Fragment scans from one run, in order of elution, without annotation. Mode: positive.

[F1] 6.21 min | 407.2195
[113.014, 25]
[115.055, 26]
[117.070, 93]
[122.975, 142]
[125.015, 40]
[140.052, 247]
[145.065, 89]
[148.991, 67]
[153.046, 336]
[154.050, 73]
[160.991, 35]
[181.041, 155]
[182.045, 27]
[189.023, 154]
[190.023, 23]
[191.020, 49]
[199.005, 22]
[252.995, 1000]
[253.998, 79]
[254.992, 253]
[405.262, 64]
[407.223, 43]

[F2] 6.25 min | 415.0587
[115.053, 67]
[117.068, 108]
[124.972, 100]
[128.013, 66]
[140.053, 180]
[145.063, 83]
[145.104, 55]
[153.047, 134]
[155.043, 190]
[156.051, 66]
[181.040, 138]
[183.039, 161]
[191.020, 175]
[193.020, 151]
[254.994, 146]
[256.989, 1000]
[257.989, 106]
[258.989, 108]
[396.288, 86]
[412.062, 70]
[413.061, 856]
[415.059, 207]

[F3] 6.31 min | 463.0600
[108.058, 40]
[134.096, 645]
[135.099, 81]
[143.027, 243]
[144.034, 65]
[145.022, 84]
[171.021, 66]
[179.003, 323]
[181.000, 253]
[188.054, 194]
[206.999, 213]
[208.002, 44]
[208.995, 169]
[219.096, 1000]
[220.099, 195]
[221.093, 77]
[242.974, 419]
[243.978, 43]
[244.972, 439]
[246.968, 109]
[461.061, 41]
[463.061, 63]

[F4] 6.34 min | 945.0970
[219.094, 18]
[241.077, 22]
[353.133, 24]
[389.112, 34]
[391.109, 35]
[396.300, 25]
[425.085, 34]
[426.086, 21]
[447.068, 805]
[448.072, 189]
[449.065, 624]
[450.067, 112]
[451.064, 53]
[478.294, 339]
[479.297, 156]
[480.300, 44]
[483.046, 1000]
[484.046, 223]
[485.043, 780]
[486.046, 211]
[487.039, 271]
[488.044, 52]

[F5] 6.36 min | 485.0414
[134.094, 120]
[135.103, 46]
[143.027, 111]
[166.088, 50]
[179.004, 71]
[181.000, 121]
[188.055, 174]
[189.057, 104]
[204.063, 46]
[206.996, 141]
[268.129, 56]
[389.195, 45]
[438.217, 98]
[447.067, 1000]
[448.066, 111]
[449.063, 907]
[450.069, 202]
[451.060, 174]
[466.305, 69]
[483.045, 339]
[483.304, 46]
[485.040, 523]

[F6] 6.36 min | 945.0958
[134.096, 30]
[188.054, 21]
[219.097, 36]
[241.075, 28]
[389.106, 35]
[418.276, 20]
[425.086, 21]
[447.067, 914]
[448.070, 198]
[449.064, 582]
[450.067, 122]
[451.061, 78]
[478.292, 218]
[479.296, 122]
[480.299, 27]
[483.045, 1000]
[484.046, 190]
[485.042, 809]
[486.045, 166]
[487.038, 188]
[488.039, 51]
[489.040, 19]

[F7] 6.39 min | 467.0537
[134.097, 781]
[135.099, 173]
[143.028, 112]
[145.022, 169]
[173.020, 115]
[179.002, 89]
[180.998, 405]
[182.998, 260]
[188.051, 195]
[206.997, 110]
[208.996, 289]
[210.991, 157]
[219.095, 1000]
[220.098, 342]
[221.091, 212]
[222.093, 84]
[244.971, 290]
[245.976, 94]
[246.969, 552]
[247.969, 93]
[248.965, 125]
[465.055, 112]

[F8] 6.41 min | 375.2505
[123.104, 62]
[275.141, 88]
[330.272, 49]
[340.254, 52]
[358.308, 53]
[375.249, 1000]

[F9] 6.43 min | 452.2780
[117.070, 85]
[131.088, 28]
[145.105, 41]
[180.063, 1000]
[181.065, 167]
[234.117, 52]
[283.177, 41]
[311.228, 34]
[412.277, 38]
[434.263, 36]
[450.007, 27]
[450.289, 33]
[452.275, 159]

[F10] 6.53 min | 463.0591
[129.013, 62]
[134.096, 719]
[135.100, 122]
[143.026, 337]
[144.032, 146]
[145.025, 102]
[173.017, 81]
[179.002, 342]
[180.009, 64]
[180.999, 351]
[182.998, 58]
[188.053, 208]
[206.997, 177]
[208.007, 51]
[208.995, 215]
[219.096, 1000]
[220.098, 260]
[242.974, 330]
[244.971, 483]
[246.968, 103]
[461.060, 54]
[463.053, 100]

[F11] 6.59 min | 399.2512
[271.153, 53]
[296.293, 143]
[325.244, 51]
[399.251, 1000]

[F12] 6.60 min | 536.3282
[341.178, 76]
[449.293, 109]
[536.327, 1000]

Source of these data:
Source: Cyanobacteria
MS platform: maXis
Project: Cyanobacteria Plate 32 33 34
Keywords: cyanobacterial extracts
Repository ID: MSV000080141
